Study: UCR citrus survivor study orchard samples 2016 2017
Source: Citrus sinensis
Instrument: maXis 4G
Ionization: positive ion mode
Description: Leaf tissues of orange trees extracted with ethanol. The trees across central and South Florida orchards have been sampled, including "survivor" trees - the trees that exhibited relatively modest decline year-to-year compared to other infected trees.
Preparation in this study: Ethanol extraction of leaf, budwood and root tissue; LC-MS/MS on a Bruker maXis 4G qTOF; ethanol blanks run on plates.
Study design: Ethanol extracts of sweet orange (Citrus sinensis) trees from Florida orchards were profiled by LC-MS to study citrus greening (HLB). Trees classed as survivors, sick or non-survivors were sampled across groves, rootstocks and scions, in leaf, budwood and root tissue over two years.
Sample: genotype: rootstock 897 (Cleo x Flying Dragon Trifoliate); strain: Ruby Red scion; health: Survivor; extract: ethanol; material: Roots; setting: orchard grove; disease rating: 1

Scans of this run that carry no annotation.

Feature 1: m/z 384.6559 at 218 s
peak;mz;Abundance %
1;159.001;25
2;194.053;17
3;249.101;17
4;268.079;16
5;342.013;16
6;343.138;16
7;348.659;18
8;362.080;16
9;367.268;27
10;384.656;100

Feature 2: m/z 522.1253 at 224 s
peak;mz;Abundance %
1;230.041;3
2;231.052;10
3;256.135;4
4;274.072;100
5;275.031;3
6;275.076;12
7;276.075;4
8;498.489;4
9;507.500;5
10;522.126;88

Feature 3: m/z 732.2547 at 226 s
peak;mz;Abundance %
1;395.194;28
2;455.214;39
3;481.197;41
4;603.221;30
5;621.225;31
6;663.236;100
7;664.240;33
8;681.246;94
9;682.250;35
10;691.228;52

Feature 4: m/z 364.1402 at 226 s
peak;mz;Abundance %
1;98.977;60
2;203.071;40
3;227.095;39
4;229.098;100
5;250.117;38
6;272.100;41
7;281.103;52
8;284.104;33
9;302.102;42
10;332.124;34

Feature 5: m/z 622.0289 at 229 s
peak;mz;Abundance %
1;290.943;7
2;337.109;17
3;414.961;6
4;441.241;8
5;459.235;7
6;469.221;8
7;487.222;8
8;487.258;8
9;547.252;9
10;622.026;100

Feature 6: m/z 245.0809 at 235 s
peak;mz;Abundance %
1;96.092;12
2;128.061;24
3;131.053;20
4;161.988;17
5;189.054;24
6;201.063;15
7;203.067;75
8;212.042;33
9;215.060;16
10;245.078;100

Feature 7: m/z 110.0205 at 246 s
peak;mz;Abundance %
1;77.998;14
2;86.976;18
3;87.005;100
4;95.034;12
5;96.011;38
6;97.009;9
7;99.015;13
8;99.946;8
9;104.017;12

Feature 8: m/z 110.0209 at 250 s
peak;mz;Abundance %
1;82.997;7
2;87.005;100
3;96.009;57
4;97.027;13
5;99.016;8

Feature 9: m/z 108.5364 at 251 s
peak;mz;Abundance %
1;87.003;61
2;96.009;100
3;100.105;8

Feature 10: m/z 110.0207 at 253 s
peak;mz;Abundance %
1;77.997;10
2;87.004;100
3;96.010;94
4;98.014;23
5;100.016;13
6;106.006;19
7;108.017;16

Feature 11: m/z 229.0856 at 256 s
peak;mz;Abundance %
1;121.100;12
2;136.957;16
3;153.072;11
4;168.056;12
5;173.056;14
6;175.038;32
7;201.056;19
8;213.054;21
9;214.058;13
10;229.083;100

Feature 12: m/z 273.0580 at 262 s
peak;mz;Abundance %
1;95.087;20
2;99.987;22
3;181.067;35
4;185.039;20
5;202.086;22
6;214.053;37
7;242.050;19
8;249.022;25
9;257.070;100
10;273.058;80

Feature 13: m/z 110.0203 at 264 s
peak;mz;Abundance %
1;77.005;14
2;87.004;100
3;89.982;12
4;92.050;10
5;96.010;34
6;97.009;31
7;99.124;7
8;105.012;15
9;108.020;15
10;110.021;37

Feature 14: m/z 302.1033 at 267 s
peak;mz;Abundance %
1;107.073;60
2;150.894;60
3;190.081;55
4;193.078;57
5;241.077;86
6;248.949;55
7;269.069;90
8;286.082;55
9;287.070;100
10;300.273;53

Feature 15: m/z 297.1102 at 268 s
peak;mz;Abundance %
1;81.072;3
2;158.928;4
3;163.119;5
4;168.152;4
5;175.038;5
6;202.050;4
7;236.988;3
8;237.112;3
9;250.941;6
10;297.110;100

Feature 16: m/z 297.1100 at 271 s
peak;mz;Abundance %
1;162.140;4
2;166.134;4
3;193.104;4
4;221.115;5
5;233.152;4
6;243.034;4
7;247.042;7
8;257.250;5
9;290.056;4
10;297.109;100

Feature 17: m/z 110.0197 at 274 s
peak;mz;Abundance %
1;77.004;19
2;87.006;100
3;88.005;13
4;96.010;81
5;99.013;38
6;107.019;14
7;108.015;21

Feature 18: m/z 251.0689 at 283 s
peak;mz;Abundance %
1;101.102;12
2;149.003;13
3;210.857;5
4;226.948;10
5;249.090;5
6;251.070;100

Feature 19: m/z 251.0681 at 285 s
peak;mz;Abundance %
1;85.062;7
2;121.029;8
3;155.024;5
4;156.982;5
5;172.904;5
6;216.024;5
7;226.988;5
8;229.033;4
9;249.284;11
10;251.070;100

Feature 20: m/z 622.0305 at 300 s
peak;mz;Abundance %
1;249.899;4
2;254.986;3
3;270.991;5
4;351.971;4
5;393.970;8
6;474.044;3
7;477.952;4
8;540.005;13
9;599.538;3
10;622.028;100

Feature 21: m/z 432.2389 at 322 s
peak;mz;Abundance %
1;105.071;60
2;121.066;39
3;122.073;5
4;129.056;8
5;139.079;5
6;148.064;5
7;267.117;16
8;387.180;100
9;388.185;27
10;432.240;70

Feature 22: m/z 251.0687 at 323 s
peak;mz;Abundance %
1;121.067;4
2;139.140;4
3;171.044;5
4;200.016;4
5;208.109;3
6;222.945;5
7;235.172;4
8;241.081;6
9;251.070;100

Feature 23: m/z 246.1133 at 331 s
peak;mz;Abundance %
1;143.045;8
2;152.056;8
3;159.052;8
4;160.059;11
5;175.041;23
6;184.073;8
7;188.043;13
8;201.053;15
9;229.084;100
10;230.090;43

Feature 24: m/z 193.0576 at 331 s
peak;mz;Abundance %
1;133.048;15
2;142.047;19
3;150.038;23
4;152.037;22
5;161.037;72
6;170.040;100
7;175.925;16
8;178.028;31
9;179.046;53
10;182.213;13

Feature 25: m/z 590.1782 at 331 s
peak;mz;Abundance %
1;229.085;33
2;257.071;17
3;266.070;51
4;303.058;16
5;362.097;16
6;365.139;12
7;371.105;60
8;372.117;12
9;380.114;19
10;476.139;100

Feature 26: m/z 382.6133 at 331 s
peak;mz;Abundance %
1;257.066;14
2;266.069;54
3;275.076;33
4;281.080;11
5;303.053;17
6;346.134;14
7;362.096;19
8;371.106;100
9;371.302;14
10;380.109;12

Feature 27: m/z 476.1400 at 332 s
peak;mz;Abundance %
1;187.038;4
2;229.086;71
3;230.088;9
4;251.068;100
5;252.073;8
6;257.061;3
7;266.073;5
8;269.078;28
9;270.086;5
10;371.108;5

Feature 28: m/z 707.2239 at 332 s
peak;mz;Abundance %
1;251.067;100
2;252.068;5
3;269.054;7
4;269.082;27
5;468.135;6
6;476.153;9
7;479.137;13
8;510.100;6
9;561.013;5
10;584.795;6

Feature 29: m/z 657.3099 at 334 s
peak;mz;Abundance %
1;187.100;5
2;195.991;4
3;227.091;6
4;267.121;4
5;413.177;27
6;414.170;4
7;415.193;5
8;453.214;6
9;629.137;4
10;657.313;100

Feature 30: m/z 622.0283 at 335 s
peak;mz;Abundance %
1;282.060;5
2;289.941;5
3;393.977;10
4;397.272;7
5;413.979;9
6;449.445;5
7;475.996;6
8;540.004;10
9;619.330;10
10;622.025;100

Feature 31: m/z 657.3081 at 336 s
peak;mz;Abundance %
1;177.047;7
2;187.101;6
3;203.069;5
4;227.089;8
5;398.826;5
6;413.180;16
7;453.209;11
8;592.787;5
9;619.312;5
10;657.309;100

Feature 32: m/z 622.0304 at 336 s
peak;mz;Abundance %
1;124.081;6
2;243.943;10
3;352.924;7
4;367.117;6
5;418.890;9
6;449.114;6
7;476.004;8
8;540.011;20
9;574.450;8
10;622.027;100

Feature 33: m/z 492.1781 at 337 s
peak;mz;Abundance %
1;251.073;17
2;261.181;8
3;264.099;100
4;265.105;12
5;269.084;12
6;282.115;8
7;349.055;9
8;401.249;8
9;489.216;14
10;490.227;8

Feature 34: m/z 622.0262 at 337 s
peak;mz;Abundance %
1;169.086;6
2;187.095;9
3;197.096;6
4;246.918;6
5;349.992;6
6;415.958;6
7;477.995;16
8;540.009;10
9;619.329;10
10;622.032;100

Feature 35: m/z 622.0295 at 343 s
peak;mz;Abundance %
1;212.912;4
2;227.930;5
3;290.927;5
4;349.952;6
5;415.976;5
6;455.986;11
7;534.149;8
8;540.006;16
9;598.031;5
10;622.032;100

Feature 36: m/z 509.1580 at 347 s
peak;mz;Abundance %
1;209.073;6
2;248.050;6
3;251.042;8
4;251.067;32
5;259.094;7
6;280.943;7
7;281.079;100
8;282.085;16
9;299.093;23
10;322.106;7

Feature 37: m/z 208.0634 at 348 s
peak;mz;Abundance %
1;114.977;15
2;128.947;15
3;165.023;12
4;169.045;12
5;185.045;100
6;190.062;18
7;190.790;15
8;194.054;67
9;197.059;14
10;200.052;14

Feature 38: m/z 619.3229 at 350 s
peak;mz;Abundance %
1;212.922;9
2;275.075;8
3;281.073;16
4;331.951;15
5;333.177;8
6;337.103;20
7;361.235;100
8;362.237;28
9;365.134;11
10;558.018;11

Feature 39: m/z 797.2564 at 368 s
peak;mz;Abundance %
1;281.079;100
2;282.080;14
3;283.082;4
4;299.090;33
5;300.095;5
6;322.108;3
7;539.170;37
8;540.169;11

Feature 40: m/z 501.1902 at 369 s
peak;mz;Abundance %
1;189.054;18
2;205.051;10
3;217.052;6
4;243.103;35
5;244.062;7
6;259.097;100
7;260.099;13
8;272.057;7
9;273.062;24
10;274.068;5

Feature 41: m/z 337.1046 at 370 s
peak;mz;Abundance %
1;157.976;3
2;233.925;4
3;267.050;3
4;282.114;5
5;300.755;3
6;312.018;4
7;320.014;4
8;321.213;3
9;335.225;4
10;337.105;100

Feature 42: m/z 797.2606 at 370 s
peak;mz;Abundance %
1;281.080;100
2;299.085;55
3;300.097;26
4;319.921;11
5;337.146;12
6;501.192;10
7;510.833;12
8;530.975;10
9;539.162;42
10;682.792;17

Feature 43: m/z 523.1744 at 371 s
peak;mz;Abundance %
1;132.986;21
2;250.921;18
3;265.084;100
4;266.087;18
5;281.088;15
6;479.118;14
7;481.177;16
8;498.492;16
9;499.524;14
10;507.498;23

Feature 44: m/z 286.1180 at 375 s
peak;mz;Abundance %
1;84.961;36
2;139.084;40
3;201.061;26
4;229.088;58
5;239.074;40
6;240.073;32
7;270.072;38
8;271.089;100
9;272.099;56
10;284.294;28

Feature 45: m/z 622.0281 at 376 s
peak;mz;Abundance %
1;231.069;6
2;250.916;5
3;255.000;5
4;269.940;10
5;287.947;14
6;368.122;7
7;393.969;7
8;540.014;8
9;558.019;5
10;622.028;100

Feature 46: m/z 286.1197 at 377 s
peak;mz;Abundance %
1;82.941;28
2;90.976;32
3;130.997;34
4;141.010;37
5;183.030;31
6;198.098;26
7;261.097;28
8;271.036;32
9;271.085;100
10;274.068;26

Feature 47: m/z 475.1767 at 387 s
peak;mz;Abundance %
1;81.071;13
2;175.046;13
3;203.070;100
4;204.078;20
5;217.119;13
6;229.067;16
7;231.100;31
8;245.069;18
9;335.261;15
10;352.948;17

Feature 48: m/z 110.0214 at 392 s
peak;mz;Abundance %
1;86.004;15
2;87.006;100
3;95.031;13
4;95.957;7
5;96.011;68
6;97.010;28
7;99.014;34
8;99.946;13
9;104.021;13
10;110.021;16

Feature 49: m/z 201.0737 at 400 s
peak;mz;Abundance %
1;143.049;26
2;148.959;24
3;149.036;24
4;155.096;28
5;176.974;43
6;178.055;99
7;183.853;27
8;187.064;100
9;192.073;65
10;201.075;74

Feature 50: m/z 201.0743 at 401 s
peak;mz;Abundance %
1;146.962;15
2;147.107;11
3;160.033;16
4;176.973;21
5;178.058;100
6;179.062;11
7;183.196;14
8;187.061;76
9;192.240;14
10;201.074;29

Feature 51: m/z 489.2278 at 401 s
peak;mz;Abundance %
1;150.098;8
2;217.084;5
3;238.203;7
4;245.118;100
5;246.118;11
6;251.066;5
7;414.279;15
8;441.723;5
9;471.181;18
10;486.317;5

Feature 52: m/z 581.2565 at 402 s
peak;mz;Abundance %
1;227.129;3
2;337.106;15
3;338.108;6
4;339.112;2
5;355.139;2
6;395.166;6
7;396.179;2
8;561.287;3
9;579.259;7
10;581.259;100

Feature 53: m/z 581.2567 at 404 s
peak;mz;Abundance %
1;287.152;7
2;300.053;6
3;354.411;8
4;395.162;8
5;469.871;7
6;493.147;6
7;520.350;5
8;536.950;6
9;579.249;19
10;581.254;100

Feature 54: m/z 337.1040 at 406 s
peak;mz;Abundance %
1;162.068;7
2;164.819;9
3;169.067;5
4;224.087;4
5;235.116;5
6;295.011;5
7;304.055;4
8;312.912;5
9;335.127;98
10;337.104;100

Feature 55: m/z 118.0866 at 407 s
peak;mz;Abundance %
1;115.033;11
2;118.087;100

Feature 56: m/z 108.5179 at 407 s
peak;mz;Abundance %
1;76.683;6
2;78.274;5
3;86.509;6
4;87.006;16
5;89.142;13
6;97.512;15
7;98.513;100

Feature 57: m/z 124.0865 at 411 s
peak;mz;Abundance %
1;111.027;12
2;124.088;100

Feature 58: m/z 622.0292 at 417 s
peak;mz;Abundance %
1;248.912;5
2;321.139;11
3;413.982;4
4;455.989;5
5;540.004;15
6;541.029;5
7;558.035;6
8;579.246;7
9;580.253;7
10;622.030;100

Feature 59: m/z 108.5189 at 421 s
peak;mz;Abundance %
1;87.003;24
2;96.012;8
3;96.515;9
4;97.517;7
5;98.513;100
6;108.518;10

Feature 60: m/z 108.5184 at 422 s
peak;mz;Abundance %
1;87.004;8
2;96.011;100
3;98.017;33
4;100.108;18

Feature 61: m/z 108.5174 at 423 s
peak;mz;Abundance %
1;87.005;90
2;96.010;100
3;98.015;43
4;105.013;56
5;106.014;43

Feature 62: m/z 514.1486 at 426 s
peak;mz;Abundance %
1;201.045;8
2;216.070;19
3;243.101;12
4;244.061;29
5;272.055;28
6;273.063;31
7;310.072;9
8;328.938;8
9;471.178;11
10;514.151;100

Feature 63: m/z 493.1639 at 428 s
peak;mz;Abundance %
1;184.070;15
2;244.178;6
3;251.064;11
4;265.079;21
5;313.890;6
6;350.016;7
7;436.938;6
8;441.113;6
9;480.021;9
10;493.162;100

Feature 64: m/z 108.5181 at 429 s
peak;mz;Abundance %
1;77.999;100
2;86.912;62
3;87.004;58
4;96.006;59
5;98.012;44

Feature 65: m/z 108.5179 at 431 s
peak;mz;Abundance %
1;86.507;8
2;87.004;15
3;95.008;8
4;96.007;18
5;98.512;100

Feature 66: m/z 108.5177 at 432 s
peak;mz;Abundance %
1;86.011;22
2;87.004;100
3;87.077;19
4;95.012;21
5;96.009;14

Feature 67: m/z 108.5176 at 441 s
peak;mz;Abundance %
1;75.495;7
2;86.997;12
3;90.948;6
4;96.013;28
5;96.515;7
6;98.512;100
7;106.520;9

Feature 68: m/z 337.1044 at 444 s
peak;mz;Abundance %
1;121.104;7
2;195.059;5
3;196.096;6
4;268.130;4
5;281.123;4
6;314.688;13
7;323.187;4
8;323.688;7
9;325.686;5
10;337.104;100

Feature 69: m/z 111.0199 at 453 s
peak;mz;Abundance %
1;87.005;77
2;89.003;16
3;90.946;19
4;96.010;100
5;97.011;38
6;98.004;18
7;98.019;23
8;99.013;18
9;100.012;17
10;106.014;60

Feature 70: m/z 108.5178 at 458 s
peak;mz;Abundance %
1;87.004;58
2;90.949;29
3;95.012;21
4;96.009;100
5;104.021;15
6;105.018;31

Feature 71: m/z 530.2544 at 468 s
peak;mz;Abundance %
1;131.051;15
2;189.055;100
3;203.072;32
4;255.097;14
5;269.117;11
6;283.133;28
7;363.087;13
8;485.196;99
9;486.202;19
10;530.252;12

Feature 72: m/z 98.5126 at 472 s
peak;mz;Abundance %
1;87.003;100
2;88.020;65
3;96.009;55

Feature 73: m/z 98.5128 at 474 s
peak;mz;Abundance %
1;87.004;24
2;87.507;11
3;88.521;7
4;96.009;41
5;98.514;100

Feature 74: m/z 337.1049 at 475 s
peak;mz;Abundance %
1;98.983;8
2;131.080;8
3;133.104;8
4;176.912;8
5;232.135;10
6;256.061;7
7;301.207;8
8;311.921;9
9;316.075;10
10;337.108;100

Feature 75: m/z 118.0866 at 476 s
peak;mz;Abundance %
1;76.934;7
2;118.087;100

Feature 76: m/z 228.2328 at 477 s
peak;mz;Abundance %
1;159.051;1
2;173.056;1
3;175.039;12
4;177.046;2
5;187.040;4
6;201.057;1
7;204.961;2
8;213.055;2
9;214.067;2
10;228.232;100

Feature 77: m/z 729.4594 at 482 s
peak;mz;Abundance %
1;163.149;22
2;177.044;27
3;195.055;30
4;217.077;34
5;235.086;33
6;323.152;16
7;361.205;25
8;379.217;100
9;380.217;23
10;481.287;18

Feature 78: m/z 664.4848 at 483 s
peak;mz;Abundance %
1;81.032;14
2;125.058;18
3;163.149;23
4;203.180;19
5;221.191;8
6;243.173;42
7;244.176;4
8;345.240;100
9;346.244;20
10;379.216;8

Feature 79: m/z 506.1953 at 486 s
peak;mz;Abundance %
1;224.114;3
2;255.101;4
3;264.107;5
4;264.846;3
5;265.085;23
6;266.082;4
7;266.160;3
8;267.092;3
9;282.108;3
10;506.195;100

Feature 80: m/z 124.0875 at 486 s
peak;mz;Abundance %
1;82.944;8
2;124.086;100

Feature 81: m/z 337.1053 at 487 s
peak;mz;Abundance %
1;133.097;8
2;177.040;11
3;213.043;7
4;229.083;5
5;233.031;5
6;259.066;5
7;289.882;6
8;299.035;6
9;303.059;6
10;337.103;100

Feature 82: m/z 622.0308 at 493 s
peak;mz;Abundance %
1;186.958;5
2;287.943;7
3;338.104;5
4;340.127;5
5;351.956;4
6;413.977;5
7;477.977;6
8;542.421;5
9;550.616;5
10;622.029;100

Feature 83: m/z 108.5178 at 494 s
peak;mz;Abundance %
1;86.009;36
2;87.004;100
3;96.009;69
4;97.012;44

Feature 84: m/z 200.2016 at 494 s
peak;mz;Abundance %
1;110.055;11
2;116.973;9
3;127.954;9
4;149.127;7
5;158.956;15
6;175.980;13
7;176.948;8
8;176.973;12
9;195.971;9
10;200.203;100

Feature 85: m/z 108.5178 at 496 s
peak;mz;Abundance %
1;87.004;100
2;96.010;72
3;97.014;26

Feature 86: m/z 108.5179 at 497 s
peak;mz;Abundance %
1;87.005;100
2;98.018;34

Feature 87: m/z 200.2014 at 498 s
peak;mz;Abundance %
1;135.946;21
2;157.084;9
3;158.152;8
4;159.019;7
5;160.079;8
6;176.974;30
7;183.094;8
8;194.976;8
9;195.054;8
10;200.203;100

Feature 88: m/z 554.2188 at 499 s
peak;mz;Abundance %
1;242.037;2
2;280.055;3
3;310.070;3
4;310.108;15
5;338.104;15
6;339.105;2
7;506.164;3
8;528.000;2
9;536.215;4
10;554.217;100

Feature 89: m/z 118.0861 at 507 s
peak;mz;Abundance %
1;116.973;16
2;117.958;14
3;118.085;100

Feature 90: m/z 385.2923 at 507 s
peak;mz;Abundance %
1;155.022;6
2;183.115;6
3;197.016;5
4;232.881;5
5;238.949;5
6;262.005;6
7;285.060;5
8;322.892;5
9;358.883;4
10;385.297;100

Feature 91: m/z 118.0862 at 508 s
peak;mz;Abundance %
1;110.013;4
2;118.087;100

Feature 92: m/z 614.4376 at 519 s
peak;mz;Abundance %
1;123.079;4
2;175.151;4
3;185.139;4
4;189.164;4
5;295.240;4
6;299.043;6
7;313.265;4
8;337.102;18
9;435.324;6
10;614.442;100

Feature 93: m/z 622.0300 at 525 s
peak;mz;Abundance %
1;302.246;6
2;320.115;7
3;337.103;7
4;338.103;11
5;341.284;6
6;345.092;6
7;415.977;12
8;600.674;6
9;619.442;29
10;622.024;100

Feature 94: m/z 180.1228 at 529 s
peak;mz;Abundance %
1;95.083;16
2;135.955;19
3;139.098;13
4;139.964;17
5;155.979;17
6;166.051;15
7;168.844;18
8;169.107;31
9;175.158;31
10;178.122;100

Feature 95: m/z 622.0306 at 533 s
peak;mz;Abundance %
1;252.139;6
2;272.934;7
3;285.073;6
4;345.240;7
5;393.962;5
6;540.002;6
7;558.033;6
8;564.710;6
9;619.249;11
10;622.027;100

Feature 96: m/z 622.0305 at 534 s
peak;mz;Abundance %
1;243.171;8
2;267.922;6
3;287.949;8
4;339.109;6
5;340.118;10
6;345.250;13
7;475.996;6
8;539.998;9
9;619.233;13
10;622.030;100

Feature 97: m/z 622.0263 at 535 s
peak;mz;Abundance %
1;246.934;6
2;289.955;6
3;302.251;10
4;330.093;5
5;345.235;9
6;540.005;9
7;558.004;8
8;619.255;8
9;619.433;9
10;622.025;100

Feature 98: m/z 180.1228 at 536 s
peak;mz;Abundance %
1;117.947;32
2;124.090;25
3;136.091;29
4;138.067;30
5;150.085;29
6;158.013;18
7;165.075;30
8;169.121;79
9;173.047;21
10;178.123;100

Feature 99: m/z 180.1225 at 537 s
peak;mz;Abundance %
1;86.060;40
2;124.010;35
3;125.964;25
4;133.947;28
5;135.116;37
6;140.958;42
7;144.981;40
8;162.093;32
9;169.118;100
10;176.969;57

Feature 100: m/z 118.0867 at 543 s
peak;mz;Abundance %
1;76.933;5
2;118.086;100

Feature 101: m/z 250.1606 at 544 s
peak;mz;Abundance %
1;115.053;12
2;161.098;12
3;173.051;11
4;194.916;11
5;195.105;10
6;220.114;28
7;221.121;11
8;226.954;11
9;234.126;36
10;250.161;100

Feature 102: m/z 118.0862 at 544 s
peak;mz;Abundance %
1;94.942;6
2;118.087;100

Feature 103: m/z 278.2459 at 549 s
peak;mz;Abundance %
1;91.054;5
2;133.030;5
3;141.981;5
4;168.807;6
5;201.924;5
6;217.072;5
7;233.945;6
8;240.944;6
9;261.065;6
10;278.248;100

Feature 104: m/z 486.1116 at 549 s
peak;mz;Abundance %
1;223.067;18
2;229.089;41
3;254.115;9
4;272.842;13
5;284.076;12
6;316.904;10
7;319.113;9
8;374.106;8
9;431.232;16
10;486.115;100

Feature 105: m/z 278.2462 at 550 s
peak;mz;Abundance %
1;97.101;6
2;111.120;7
3;141.071;6
4;169.158;10
5;209.093;6
6;210.919;7
7;220.944;11
8;233.939;11
9;238.952;8
10;278.248;100

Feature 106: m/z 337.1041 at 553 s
peak;mz;Abundance %
1;119.054;5
2;187.151;6
3;234.144;5
4;271.886;5
5;277.218;11
6;278.200;5
7;291.251;6
8;307.971;5
9;331.216;5
10;337.106;100

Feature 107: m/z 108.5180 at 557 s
peak;mz;Abundance %
1;86.005;5
2;86.507;16
3;87.004;35
4;96.009;30
5;98.513;100
6;108.517;24

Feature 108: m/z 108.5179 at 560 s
peak;mz;Abundance %
1;87.007;87
2;88.004;100
3;96.009;40
4;98.017;42
5;100.015;33

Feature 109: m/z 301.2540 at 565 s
peak;mz;Abundance %
1;97.104;6
2;101.083;6
3;128.108;5
4;190.135;5
5;202.076;6
6;206.218;5
7;232.733;5
8;282.280;100
9;283.281;8
10;301.255;86

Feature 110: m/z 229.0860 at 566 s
peak;mz;Abundance %
1;147.008;6
2;159.042;14
3;162.800;6
4;175.039;23
5;181.987;6
6;185.086;6
7;186.056;5
8;186.957;6
9;187.045;7
10;229.086;100

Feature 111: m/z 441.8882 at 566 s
peak;mz;Abundance %
1;181.937;13
2;241.215;14
3;284.164;13
4;301.253;95
5;301.762;25
6;302.259;24
7;310.763;14
8;324.991;13
9;404.199;12
10;441.890;100

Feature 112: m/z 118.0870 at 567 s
peak;mz;Abundance %
1;76.935;7
2;118.086;100

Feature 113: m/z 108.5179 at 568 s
peak;mz;Abundance %
1;77.997;56
2;86.010;44
3;95.017;27
4;96.009;81
5;98.015;100
6;105.015;68

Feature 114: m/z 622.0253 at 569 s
peak;mz;Abundance %
1;252.140;7
2;282.182;10
3;284.057;7
4;337.105;20
5;339.116;10
6;413.976;10
7;477.982;7
8;509.584;8
9;539.996;8
10;622.031;100

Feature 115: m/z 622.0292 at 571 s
peak;mz;Abundance %
1;274.838;7
2;278.052;8
3;337.107;48
4;338.109;11
5;345.244;9
6;475.984;7
7;477.987;8
8;503.135;8
9;539.832;8
10;622.032;100

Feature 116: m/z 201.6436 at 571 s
peak;mz;Abundance %
1;86.098;16
2;116.969;18
3;150.976;23
4;155.973;19
5;178.805;20
6;179.129;34
7;188.136;83
8;190.140;100
9;192.927;24
10;196.970;17

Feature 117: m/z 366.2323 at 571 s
peak;mz;Abundance %
1;84.963;13
2;264.139;13
3;268.144;13
4;294.159;10
5;305.259;14
6;336.219;32
7;338.234;100
8;356.249;36
9;364.284;10
10;366.232;94

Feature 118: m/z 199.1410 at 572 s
peak;mz;Abundance %
1;114.968;88
2;155.979;49
3;163.145;46
4;175.975;68
5;176.972;51
6;177.958;46
7;179.132;51
8;189.117;83
9;190.115;90
10;199.141;100
